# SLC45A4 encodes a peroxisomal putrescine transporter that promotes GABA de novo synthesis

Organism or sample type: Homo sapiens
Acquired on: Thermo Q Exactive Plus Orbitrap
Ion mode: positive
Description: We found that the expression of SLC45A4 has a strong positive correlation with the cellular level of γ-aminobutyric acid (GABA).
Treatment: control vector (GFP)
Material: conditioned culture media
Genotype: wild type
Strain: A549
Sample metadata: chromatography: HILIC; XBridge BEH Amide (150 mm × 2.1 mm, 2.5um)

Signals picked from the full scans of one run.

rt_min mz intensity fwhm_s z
6.27 251.952 1.5e5 7 -
6.27 147.998 1.3e5 17 -
6.27 242.100 1.3e5 7 -
6.27 872.916 1.1e5 3 -
6.27 440.948 1.0e5 5 -
6.27 295.934 8.2e4 9 -
6.27 104.107 1.6e5 36 -
6.27 189.073 1.5e5 6 -
6.27 602.922 8.1e4 2 -
6.27 403.953 7.1e4 3 -
6.28 438.916 1.4e5 7 -
6.28 139.123 1.4e5 131 -
6.28 482.906 1.3e5 6 -
6.28 262.134 1.0e5 9 -
6.28 177.038 1.0e5 5 -
6.28 504.887 9.9e4 6 -
6.28 519.968 9.6e4 2 -
6.28 790.914 9.3e4 5 -
6.28 399.178 9.1e4 2 -
6.28 710.890 8.3e4 3 -
6.28 229.068 7.9e4 10 -
6.28 104.924 7.2e4 2 -
6.28 271.115 6.7e4 5 -
6.28 405.186 6.5e4 4 -
6.28 411.010 2.1e5 13 -
6.28 626.909 1.9e5 5 -
6.28 268.855 1.8e5 2 -
6.28 419.970 1.2e5 6 -
6.28 526.964 1.1e5 4 -
6.28 708.912 1.1e5 8 -
6.28 191.115 1.0e5 5 -
6.28 520.919 1.0e5 3 -
6.28 245.136 9.8e4 8 -
6.28 229.962 9.2e4 17 -
6.28 257.136 5.0e4 9 -
6.29 176.054 2.0e5 3 -
6.29 218.108 2.0e5 12 -
6.29 544.906 1.8e5 6 -
6.29 321.950 1.7e5 8 -
6.29 484.885 1.2e5 7 -
6.29 586.890 1.1e5 5 -
6.29 345.988 9.3e4 6 -
6.29 242.962 7.6e4 4 -
6.29 360.924 7.4e4 7 -
6.29 177.134 2.0e5 3 -
6.29 438.942 1.7e5 8 -
6.29 157.084 1.2e5 10 -
6.29 356.913 1.2e5 9 -
6.29 313.235 9.7e4 6 -
6.29 273.094 8.9e4 9 -
6.29 106.046 8.3e4 6 -
6.29 286.126 8.2e4 10 -
6.29 608.966 5.5e4 2 -
6.29 215.978 5.4e4 10 -
6.30 462.904 1.6e5 9 -
6.30 197.090 1.1e5 6 -
6.30 308.933 8.3e4 3 -
6.30 269.209 8.2e4 5 -
6.30 231.120 6.8e4 5 -
6.30 628.887 1.4e5 6 -
6.30 546.886 1.4e5 7 -
6.30 422.885 1.2e5 8 -
6.30 287.146 9.6e4 10 -
6.30 599.854 8.1e4 7 -
6.30 98.072 6.1e4 558 -
6.31 233.078 2.1e5 10 -
6.31 172.058 1.4e5 7 -
6.31 316.934 7.3e4 7 -
6.31 323.002 6.5e4 5 -
6.31 380.874 6.2e4 7 -
6.31 286.943 4.9e4 19 -
6.31 239.978 2.0e5 14 -
6.31 241.116 1.2e5 8 -
6.31 241.973 8.8e4 12 -
6.31 228.121 8.0e4 7 -
6.31 654.828 6.3e4 5 -
6.32 144.927 1.4e5 29 -
6.32 285.142 9.1e4 11 -
6.32 243.120 7.3e4 8 -
6.32 96.056 4.1e4 2 -
6.33 252.928 1.3e5 10 -
6.33 212.936 1.1e5 8 -
6.33 345.911 6.4e4 9 -
6.33 619.882 1.8e5 12 -
6.33 274.936 1.3e5 12 -
6.33 464.883 1.1e5 7 -
6.33 486.865 1.1e5 6 -
6.33 216.129 8.1e4 7 -
6.33 570.847 7.1e4 5 -
6.33 213.110 5.1e4 7 -
6.33 382.906 4.6e4 4 -
6.34 630.868 8.2e4 8 -
6.34 424.864 6.5e4 6 -
6.34 205.147 4.1e4 3 -
6.34 524.904 1.6e5 8 -
6.34 148.172 6.4e4 40 -
6.34 274.171 5.2e4 4 -
6.34 204.220 4.7e4 3 -
6.35 155.964 1.9e5 22 -
6.35 265.177 1.6e5 38 -
